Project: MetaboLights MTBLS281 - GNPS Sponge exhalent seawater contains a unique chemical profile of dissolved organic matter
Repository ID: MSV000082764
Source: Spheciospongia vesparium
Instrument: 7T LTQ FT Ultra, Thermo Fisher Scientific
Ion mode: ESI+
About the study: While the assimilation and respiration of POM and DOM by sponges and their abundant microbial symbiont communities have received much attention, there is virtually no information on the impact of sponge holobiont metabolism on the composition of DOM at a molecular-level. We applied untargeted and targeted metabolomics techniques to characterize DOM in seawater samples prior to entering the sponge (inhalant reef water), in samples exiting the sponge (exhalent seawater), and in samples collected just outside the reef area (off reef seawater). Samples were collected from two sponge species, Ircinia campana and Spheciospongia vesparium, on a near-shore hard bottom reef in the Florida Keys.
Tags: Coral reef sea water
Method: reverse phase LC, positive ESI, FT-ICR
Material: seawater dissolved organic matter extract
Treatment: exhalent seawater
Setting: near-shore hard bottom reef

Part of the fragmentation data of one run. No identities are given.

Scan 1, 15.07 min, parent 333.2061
  mz[174.977]=1
  mz[205.136]=2
  mz[213.103]=2
  mz[215.149]=2
  mz[227.158]=2
  mz[241.222]=2
  mz[243.197]=3
  mz[245.172]=6
  mz[251.240]=3
  mz[253.235]=3
  mz[255.172]=3
  mz[259.148]=2
  mz[269.148]=9
  mz[271.113]=4
  mz[273.236]=5
  mz[275.220]=2
  mz[277.287]=3
  mz[279.221]=3
  mz[287.043]=17
  mz[288.130]=5
  mz[289.140]=6
  mz[290.246]=2
  mz[291.070]=3
  mz[297.145]=18
  mz[300.993]=3
  mz[305.168]=8
  mz[315.051]=100
  mz[315.994]=7

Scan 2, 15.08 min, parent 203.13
  mz[105.006]=1
  mz[118.961]=3
  mz[121.037]=3
  mz[133.027]=3
  mz[142.994]=3
  mz[144.135]=1
  mz[144.964]=5
  mz[157.079]=6
  mz[159.144]=10
  mz[160.075]=3
  mz[161.024]=12
  mz[175.154]=21
  mz[185.030]=100
  mz[186.049]=3
  mz[188.100]=2

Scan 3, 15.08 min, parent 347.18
  mz[214.130]=2
  mz[219.158]=2
  mz[220.109]=2
  mz[230.998]=3
  mz[241.275]=2
  mz[245.161]=2
  mz[249.309]=2
  mz[255.097]=2
  mz[259.195]=3
  mz[265.107]=2
  mz[267.204]=2
  mz[269.119]=6
  mz[283.327]=8
  mz[285.128]=4
  mz[286.165]=2
  mz[287.153]=10
  mz[289.212]=2
  mz[291.169]=3
  mz[293.008]=2
  mz[300.974]=18
  mz[303.151]=3
  mz[305.116]=4
  mz[311.158]=13
  mz[315.097]=2
  mz[317.068]=2
  mz[319.056]=6
  mz[329.075]=100
  mz[330.113]=5

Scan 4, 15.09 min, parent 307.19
  mz[150.988]=5
  mz[175.110]=2
  mz[187.142]=2
  mz[189.085]=2
  mz[205.200]=2
  mz[207.130]=10
  mz[215.181]=2
  mz[219.200]=5
  mz[229.035]=4
  mz[231.096]=2
  mz[233.003]=5
  mz[243.113]=5
  mz[245.146]=3
  mz[247.053]=7
  mz[249.081]=5
  mz[251.111]=2
  mz[253.061]=2
  mz[259.087]=2
  mz[261.138]=20
  mz[262.165]=2
  mz[263.173]=7
  mz[264.026]=2
  mz[264.930]=3
  mz[271.040]=25
  mz[279.126]=6
  mz[288.238]=3
  mz[289.090]=100
  mz[290.142]=5

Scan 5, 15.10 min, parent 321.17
  mz[134.855]=2
  mz[149.058]=2
  mz[177.210]=2
  mz[193.057]=4
  mz[203.180]=2
  mz[207.179]=2
  mz[211.078]=2
  mz[219.205]=2
  mz[221.138]=3
  mz[223.096]=3
  mz[234.953]=2
  mz[239.167]=2
  mz[247.096]=4
  mz[251.003]=2
  mz[257.174]=11
  mz[259.288]=3
  mz[261.034]=8
  mz[263.176]=4
  mz[267.005]=2
  mz[273.122]=2
  mz[275.122]=25
  mz[276.178]=2
  mz[277.087]=3
  mz[279.166]=2
  mz[285.034]=19
  mz[293.116]=4
  mz[303.071]=100
  mz[303.974]=3

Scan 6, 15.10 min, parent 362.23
  mz[147.092]=5
  mz[170.960]=5
  mz[173.138]=4
  mz[175.098]=5
  mz[180.966]=6
  mz[197.173]=5
  mz[198.896]=6
  mz[218.161]=6
  mz[220.226]=5
  mz[227.071]=6
  mz[229.032]=7
  mz[253.109]=9
  mz[284.231]=10
  mz[298.234]=11
  mz[298.977]=8
  mz[300.283]=6
  mz[302.216]=6
  mz[308.201]=15
  mz[316.091]=18
  mz[317.137]=31
  mz[318.181]=9
  mz[319.147]=5
  mz[326.108]=25
  mz[327.011]=10
  mz[334.141]=18
  mz[343.324]=5
  mz[344.110]=100
  mz[345.073]=49

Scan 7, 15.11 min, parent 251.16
  mz[141.029]=2
  mz[147.034]=2
  mz[151.013]=2
  mz[152.904]=1
  mz[160.907]=2
  mz[163.038]=3
  mz[166.905]=3
  mz[173.068]=4
  mz[175.015]=2
  mz[177.061]=4
  mz[178.925]=2
  mz[180.997]=2
  mz[186.987]=7
  mz[191.179]=6
  mz[193.095]=4
  mz[195.049]=3
  mz[201.083]=3
  mz[204.244]=2
  mz[205.014]=20
  mz[206.081]=3
  mz[207.096]=5
  mz[209.033]=9
  mz[215.097]=8
  mz[219.049]=3
  mz[223.129]=6
  mz[232.096]=2
  mz[233.058]=100
  mz[234.052]=2

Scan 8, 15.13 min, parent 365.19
  mz[208.996]=2
  mz[251.177]=2
  mz[273.113]=2
  mz[275.226]=3
  mz[283.179]=4
  mz[285.214]=2
  mz[287.221]=2
  mz[289.174]=2
  mz[291.226]=3
  mz[301.157]=6
  mz[303.102]=3
  mz[305.076]=6
  mz[307.037]=2
  mz[311.201]=3
  mz[318.277]=3
  mz[319.108]=17
  mz[320.078]=2
  mz[321.237]=6
  mz[323.175]=4
  mz[328.171]=2
  mz[329.049]=26
  mz[333.014]=8
  mz[336.283]=2
  mz[336.826]=3
  mz[337.341]=2
  mz[346.066]=7
  mz[346.995]=100
  mz[348.130]=8

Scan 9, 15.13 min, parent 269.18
  mz[122.984]=3
  mz[135.136]=4
  mz[139.145]=4
  mz[153.017]=14
  mz[163.027]=3
  mz[167.039]=3
  mz[173.173]=8
  mz[181.190]=2
  mz[182.065]=4
  mz[189.067]=3
  mz[191.198]=5
  mz[193.164]=2
  mz[195.133]=3
  mz[197.135]=5
  mz[199.206]=3
  mz[201.122]=4
  mz[207.103]=5
  mz[209.155]=8
  mz[211.212]=5
  mz[213.159]=3
  mz[219.027]=3
  mz[223.056]=13
  mz[224.127]=2
  mz[227.111]=7
  mz[233.091]=17
  mz[239.236]=2
  mz[241.028]=8
  mz[251.066]=100

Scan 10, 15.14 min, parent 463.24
  mz[262.966]=3
  mz[268.270]=2
  mz[299.207]=2
  mz[327.261]=2
  mz[335.200]=4
  mz[349.165]=3
  mz[365.119]=3
  mz[381.133]=3
  mz[383.218]=4
  mz[390.239]=4
  mz[399.129]=11
  mz[400.188]=3
  mz[401.214]=4
  mz[403.311]=3
  mz[409.117]=5
  mz[413.071]=2
  mz[415.989]=2
  mz[417.189]=20
  mz[418.169]=3
  mz[419.132]=7
  mz[420.274]=3
  mz[426.486]=5
  mz[427.183]=21
  mz[430.950]=3
  mz[435.123]=2
  mz[444.118]=17
  mz[445.068]=100
  mz[446.106]=11

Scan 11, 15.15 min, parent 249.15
  mz[118.917]=1
  mz[142.999]=1
  mz[147.120]=1
  mz[149.092]=1
  mz[151.108]=1
  mz[159.109]=1
  mz[161.015]=2
  mz[163.046]=1
  mz[165.108]=2
  mz[167.167]=1
  mz[173.052]=1
  mz[175.032]=2
  mz[177.101]=3
  mz[184.956]=5
  mz[187.095]=2
  mz[189.039]=6
  mz[190.082]=1
  mz[193.079]=5
  mz[203.069]=15
  mz[204.176]=1
  mz[205.115]=4
  mz[207.068]=4
  mz[213.108]=5
  mz[217.048]=2
  mz[219.091]=1
  mz[221.037]=6
  mz[231.054]=100
  mz[232.150]=4

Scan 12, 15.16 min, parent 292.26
  mz[128.059]=1
  mz[175.083]=1
  mz[187.060]=1
  mz[204.096]=3
  mz[218.159]=2
  mz[219.134]=100
  mz[220.178]=2
  mz[228.124]=2
  mz[232.273]=4
  mz[233.976]=2
  mz[246.239]=7
  mz[247.207]=2
  mz[248.185]=4
  mz[249.094]=2
  mz[250.046]=5
  mz[250.900]=1
  mz[256.037]=2
  mz[260.084]=2
  mz[264.162]=6
  mz[274.043]=52
  mz[275.004]=10
  mz[277.054]=1
  mz[277.950]=1

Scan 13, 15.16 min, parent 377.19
  mz[217.260]=2
  mz[249.021]=5
  mz[271.233]=2
  mz[276.985]=3
  mz[285.163]=3
  mz[286.946]=3
  mz[289.165]=2
  mz[295.074]=2
  mz[297.292]=3
  mz[301.283]=3
  mz[303.161]=2
  mz[313.129]=9
  mz[315.226]=3
  mz[316.872]=5
  mz[322.974]=4
  mz[330.305]=2
  mz[331.039]=11
  mz[332.083]=5
  mz[332.957]=6
  mz[334.968]=2
  mz[340.001]=3
  mz[341.150]=18
  mz[345.028]=4
  mz[347.237]=3
  mz[349.043]=3
  mz[358.203]=15
  mz[359.056]=100
  mz[360.053]=10

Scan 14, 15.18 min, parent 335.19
  mz[189.229]=2
  mz[201.046]=2
  mz[207.165]=3
  mz[217.110]=2
  mz[221.045]=2
  mz[227.078]=2
  mz[231.177]=2
  mz[235.202]=6
  mz[242.969]=2
  mz[249.139]=2
  mz[255.237]=2
  mz[257.071]=3
  mz[259.193]=2
  mz[261.081]=3
  mz[271.180]=7
  mz[273.026]=3
  mz[275.070]=6
  mz[277.156]=3
  mz[281.145]=3
  mz[288.998]=16
  mz[290.241]=2
  mz[291.057]=4
  mz[299.083]=18
  mz[303.018]=4
  mz[307.266]=4
  mz[316.176]=4
  mz[317.077]=100
  mz[318.104]=7

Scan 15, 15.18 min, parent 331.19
  mz[161.065]=2
  mz[163.050]=2
  mz[165.128]=2
  mz[175.089]=1
  mz[177.135]=2
  mz[181.180]=1
  mz[188.999]=1
  mz[203.096]=6
  mz[203.977]=1
  mz[211.125]=2
  mz[213.096]=2
  mz[227.157]=2
  mz[229.045]=1
  mz[231.005]=11
  mz[239.174]=3
  mz[257.116]=7
  mz[267.135]=7
  mz[269.250]=2
  mz[271.121]=8
  mz[273.079]=5
  mz[275.246]=2
  mz[285.178]=14
  mz[287.274]=5
  mz[289.101]=5
  mz[295.173]=11
  mz[303.241]=7
  mz[313.124]=100
  mz[313.983]=2

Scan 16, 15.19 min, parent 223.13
  mz[117.039]=3
  mz[121.041]=4
  mz[123.026]=3
  mz[124.925]=2
  mz[135.101]=4
  mz[137.070]=2
  mz[139.124]=5
  mz[145.030]=3
  mz[148.998]=17
  mz[151.097]=4
  mz[159.112]=5
  mz[163.017]=21
  mz[164.095]=2
  mz[165.107]=31
  mz[166.207]=2
  mz[167.067]=8
  mz[176.121]=2
  mz[177.044]=24
  mz[177.983]=4
  mz[179.118]=5
  mz[180.988]=13
  mz[182.006]=2
  mz[187.153]=5
  mz[195.121]=10
  mz[202.782]=5
  mz[205.054]=100
  mz[206.031]=3
  mz[208.169]=5

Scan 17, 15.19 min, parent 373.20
  mz[207.069]=2
  mz[210.957]=3
  mz[229.019]=4
  mz[245.161]=2
  mz[271.178]=2
  mz[272.954]=2
  mz[277.013]=2
  mz[281.099]=2
  mz[291.240]=2
  mz[293.290]=2
  mz[298.318]=2
  mz[299.103]=3
  mz[300.149]=2
  mz[309.172]=6
  mz[311.073]=3
  mz[313.133]=10
  mz[318.975]=3
  mz[327.205]=16
  mz[328.114]=4
  mz[329.272]=11
  mz[330.212]=3
  mz[337.067]=15
  mz[341.235]=5
  mz[345.145]=3
  mz[345.960]=2
  mz[354.042]=4
  mz[355.096]=100
  mz[356.284]=10

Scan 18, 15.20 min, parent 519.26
  mz[331.207]=2
  mz[370.992]=2
  mz[391.058]=7
  mz[392.026]=2
  mz[403.151]=2
  mz[415.281]=2
  mz[431.277]=7
  mz[443.147]=2
  mz[455.196]=7
  mz[456.236]=5
  mz[457.016]=2
  mz[459.204]=2
  mz[465.046]=4
  mz[469.364]=2
  mz[471.203]=2
  mz[473.157]=8
  mz[474.259]=4
  mz[474.846]=3
  mz[475.467]=5
  mz[477.414]=2
  mz[482.249]=2
  mz[483.175]=26
  mz[484.124]=2
  mz[490.505]=2
  mz[500.090]=2
  mz[501.145]=100
  mz[502.285]=11
  mz[506.087]=3

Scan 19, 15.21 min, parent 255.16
  mz[127.021]=2
  mz[151.007]=2
  mz[153.030]=2
  mz[155.165]=3
  mz[168.908]=2
  mz[171.046]=2
  mz[178.175]=1
  mz[178.945]=2
  mz[180.104]=2
  mz[181.009]=4
  mz[185.051]=2
  mz[191.150]=4
  mz[193.086]=2
  mz[195.079]=6
  mz[195.933]=4
  mz[197.000]=2
  mz[199.100]=2
  mz[203.214]=2
  mz[209.054]=12
  mz[209.982]=2
  mz[211.007]=3
  mz[212.114]=2
  mz[213.105]=4
  mz[219.081]=12
  mz[227.087]=10
  mz[237.060]=100
  mz[238.022]=5
  mz[240.098]=2

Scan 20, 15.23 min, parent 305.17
  mz[150.962]=2
  mz[172.979]=2
  mz[178.098]=2
  mz[189.123]=4
  mz[195.183]=2
  mz[201.203]=2
  mz[205.038]=2
  mz[207.222]=2
  mz[217.196]=2
  mz[219.193]=2
  mz[227.059]=3
  mz[230.733]=2
  mz[231.257]=3
  mz[241.104]=6
  mz[243.216]=3
  mz[245.082]=8
  mz[247.124]=3
  mz[259.006]=16
  mz[260.199]=2
  mz[261.030]=7
  mz[263.082]=5
  mz[269.131]=12
  mz[273.117]=3
  mz[275.199]=2
  mz[277.136]=6
  mz[286.257]=3
  mz[287.107]=100
  mz[288.121]=4

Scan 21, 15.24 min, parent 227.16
  mz[110.871]=1
  mz[114.124]=2
  mz[129.059]=1
  mz[135.114]=1
  mz[142.091]=2
  mz[143.088]=2
  mz[147.087]=1
  mz[149.123]=1
  mz[155.037]=5
  mz[159.089]=2
  mz[165.046]=1
  mz[167.118]=6
  mz[168.086]=12
  mz[169.092]=5
  mz[171.140]=4
  mz[173.048]=2
  mz[181.123]=9
  mz[183.217]=3
  mz[184.017]=1
  mz[185.163]=18
  mz[187.135]=2
  mz[191.025]=7
  mz[195.053]=7
  mz[199.219]=16
  mz[209.110]=100
  mz[210.006]=12
  mz[212.123]=3

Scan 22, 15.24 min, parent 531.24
  mz[261.191]=2
  mz[308.986]=3
  mz[358.285]=2
  mz[371.320]=5
  mz[385.192]=8
  mz[389.295]=3
  mz[403.219]=34
  mz[443.154]=2
  mz[449.316]=6
  mz[451.221]=2
  mz[451.855]=2
  mz[454.941]=2
  mz[467.211]=4
  mz[468.279]=3
  mz[469.206]=8
  mz[471.112]=4
  mz[473.217]=2
  mz[477.238]=7
  mz[485.046]=13
  mz[486.050]=3
  mz[486.852]=2
  mz[487.437]=4
  mz[495.144]=14
  mz[496.128]=2
  mz[512.123]=12
  mz[513.111]=100
  mz[514.070]=21
  mz[522.198]=2

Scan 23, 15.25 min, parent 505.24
  mz[263.181]=3
  mz[305.293]=3
  mz[320.955]=2
  mz[347.057]=4
  mz[358.944]=2
  mz[360.154]=2
  mz[377.069]=4
  mz[413.159]=2
  mz[415.074]=3
  mz[423.039]=2
  mz[425.334]=5
  mz[427.303]=3
  mz[433.351]=3
  mz[441.235]=14
  mz[443.226]=3
  mz[445.185]=5
  mz[447.234]=3
  mz[451.355]=6
  mz[459.258]=9
  mz[460.086]=3
  mz[461.198]=5
  mz[469.111]=23
  mz[469.768]=5
  mz[473.155]=5
  mz[475.011]=3
  mz[477.397]=7
  mz[487.112]=100
  mz[488.049]=16

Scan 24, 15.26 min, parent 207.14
  mz[95.063]=1
  mz[107.126]=2
  mz[119.072]=3
  mz[122.995]=3
  mz[125.068]=1
  mz[132.939]=3
  mz[134.889]=1
  mz[137.007]=1
  mz[142.866]=1
  mz[146.961]=8
  mz[147.981]=2
  mz[148.967]=11
  mz[151.112]=4
  mz[160.945]=15
  mz[163.096]=5
  mz[165.008]=10
  mz[165.907]=1
  mz[170.962]=7
  mz[175.037]=3
  mz[177.213]=1
  mz[179.005]=12
  mz[186.073]=2
  mz[189.034]=100
  mz[190.128]=10
  mz[192.141]=3

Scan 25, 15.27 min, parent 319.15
  mz[163.092]=2
  mz[173.025]=2
  mz[185.108]=2
  mz[201.178]=1
  mz[203.013]=2
  mz[213.191]=4
  mz[215.130]=2
  mz[221.100]=2
  mz[227.245]=3
  mz[231.019]=2
  mz[233.179]=1
  mz[237.150]=2
  mz[241.101]=6
  mz[242.945]=2
  mz[245.138]=2
  mz[255.159]=5
  mz[257.251]=5
  mz[259.161]=6
  mz[263.274]=2
  mz[273.127]=14
  mz[274.147]=2
  mz[275.176]=3
  mz[277.211]=3
  mz[283.160]=10
  mz[287.276]=2
  mz[291.139]=3
  mz[301.059]=100
  mz[301.960]=2

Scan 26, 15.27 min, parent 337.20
  mz[173.007]=4
  mz[189.218]=3
  mz[207.137]=4
  mz[209.158]=4
  mz[217.116]=3
  mz[223.008]=2
  mz[233.113]=3
  mz[235.136]=29
  mz[239.158]=2
  mz[245.210]=2
  mz[249.116]=3
  mz[259.080]=3
  mz[265.195]=2
  mz[273.235]=2
  mz[275.110]=4
  mz[276.957]=3
  mz[279.085]=3
  mz[283.221]=4
  mz[286.922]=3
  mz[291.079]=14
  mz[292.245]=3
  mz[293.338]=3
  mz[295.173]=3
  mz[301.034]=16
  mz[305.129]=8
  mz[309.012]=3
  mz[319.116]=100
  mz[320.056]=6

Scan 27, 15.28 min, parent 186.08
  mz[59.972]=6
  mz[95.035]=3
  mz[96.041]=2
  mz[97.976]=3
  mz[101.090]=3
  mz[108.139]=2
  mz[109.968]=1
  mz[124.163]=2
  mz[125.951]=30
  mz[126.976]=6
  mz[128.107]=2
  mz[130.155]=2
  mz[137.899]=5
  mz[140.049]=8
  mz[142.085]=3
  mz[143.150]=2
  mz[144.007]=25
  mz[145.095]=2
  mz[149.997]=1
  mz[154.062]=2
  mz[157.921]=5
  mz[167.994]=100
  mz[171.183]=3

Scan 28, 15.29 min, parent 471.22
  mz[191.026]=5
  mz[227.015]=43
  mz[228.148]=4
  mz[267.142]=24
  mz[268.168]=3
  mz[281.036]=8
  mz[299.152]=8
  mz[364.974]=4
  mz[371.210]=4
  mz[385.040]=6
  mz[387.981]=3
  mz[389.170]=6
  mz[396.991]=3
  mz[407.063]=6
  mz[409.236]=6
  mz[411.079]=3
  mz[413.187]=3
  mz[417.282]=5
  mz[425.216]=16
  mz[426.188]=6
  mz[427.091]=10
  mz[434.216]=4
  mz[435.158]=30
  mz[436.124]=3
  mz[442.904]=3
  mz[452.207]=27
  mz[453.142]=100
  mz[454.298]=8

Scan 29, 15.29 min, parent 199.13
  mz[68.992]=5
  mz[83.088]=8
  mz[83.953]=3
  mz[84.910]=4
  mz[85.952]=3
  mz[92.892]=3
  mz[95.079]=4
  mz[95.911]=3
  mz[96.951]=16
  mz[97.884]=4
  mz[107.086]=4
  mz[108.024]=3
  mz[110.968]=7
  mz[121.093]=5
  mz[129.079]=5
  mz[135.106]=10
  mz[138.961]=11
  mz[139.973]=3
  mz[143.010]=8
  mz[149.184]=3
  mz[152.973]=7
  mz[156.106]=4
  mz[157.088]=15
  mz[157.978]=5
  mz[163.061]=11
  mz[171.061]=21
  mz[180.999]=100
  mz[182.060]=4

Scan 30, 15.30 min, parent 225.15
  mz[96.886]=2
  mz[109.074]=4
  mz[118.972]=1
  mz[124.883]=2
  mz[127.904]=2
  mz[133.123]=1
  mz[137.115]=2
  mz[139.024]=1
  mz[147.051]=3
  mz[149.114]=2
  mz[151.088]=1
  mz[155.038]=1
  mz[163.033]=3
  mz[164.978]=14
  mz[167.001]=3
  mz[169.077]=1
  mz[179.019]=9
  mz[180.069]=2
  mz[181.032]=3
  mz[183.034]=6
  mz[183.873]=2
  mz[189.116]=8
  mz[193.034]=1
  mz[197.108]=10
  mz[206.189]=1
  mz[207.084]=100
  mz[207.988]=1
  mz[215.929]=2
